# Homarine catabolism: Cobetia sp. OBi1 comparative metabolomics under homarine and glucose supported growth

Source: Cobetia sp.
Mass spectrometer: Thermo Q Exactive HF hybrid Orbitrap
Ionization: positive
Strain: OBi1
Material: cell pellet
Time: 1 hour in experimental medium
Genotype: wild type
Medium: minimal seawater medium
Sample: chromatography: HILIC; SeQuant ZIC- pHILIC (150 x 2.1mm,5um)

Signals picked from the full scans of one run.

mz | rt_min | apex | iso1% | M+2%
120.056 | 15.53 | 3.1e4 | - | -
85.051 | 15.53 | 2.5e4 | - | -
111.067 | 15.53 | 2.4e4 | - | -
106.066 | 15.53 | 1.8e4 | - | -
144.081 | 15.53 | 1.5e4 | - | -
120.081 | 15.53 | 1.4e4 | - | -
126.078 | 15.53 | 1.1e4 | - | -
135.067 | 15.53 | 1.0e4 | - | -
70.041 | 15.53 | 9.8e3 | - | -
73.085 | 15.53 | 9.0e3 | - | -
137.071 | 15.53 | 8.2e3 | - | -
150.128 | 15.53 | 7.9e3 | - | -
107.061 | 15.55 | 2.2e4 | - | -
547.166 | 15.55 | 1.3e4 | - | -
97.051 | 15.55 | 1.1e4 | - | -
85.040 | 15.56 | 8.9e3 | - | -
140.107 | 15.58 | 8.7e3 | - | -
525.183 | 15.60 | 2.5e4 | - | -
260.151 | 15.60 | 1.1e4 | - | -
128.144 | 15.60 | 8.8e3 | - | -
170.027 | 15.60 | 8.0e3 | - | -
156.138 | 15.62 | 9.0e3 | - | -
248.124 | 15.63 | 1.4e4 | - | -
169.134 | 15.67 | 1.4e4 | - | -
126.055 | 15.69 | 8.1e3 | - | -
187.108 | 15.71 | 6.1e4 | - | -
288.091 | 15.71 | 1.3e4 | - | -
184.889 | 15.71 | 1.3e4 | - | -
248.098 | 15.72 | 7.3e4 | 10 | -
75.092 | 15.72 | 3.9e4 | - | -
267.130 | 15.72 | 1.6e4 | - | -
242.090 | 15.72 | 1.2e4 | - | -
205.132 | 15.72 | 1.2e4 | - | -
169.097 | 15.72 | 8.5e3 | - | -
323.057 | 15.72 | 7.6e3 | - | -
219.048 | 15.74 | 8.7e3 | - | -
264.072 | 15.74 | 8.4e3 | - | -
492.324 | 15.74 | 7.9e3 | - | -
266.097 | 15.78 | 1.1e4 | - | -
122.072 | 15.79 | 7.9e4 | - | -
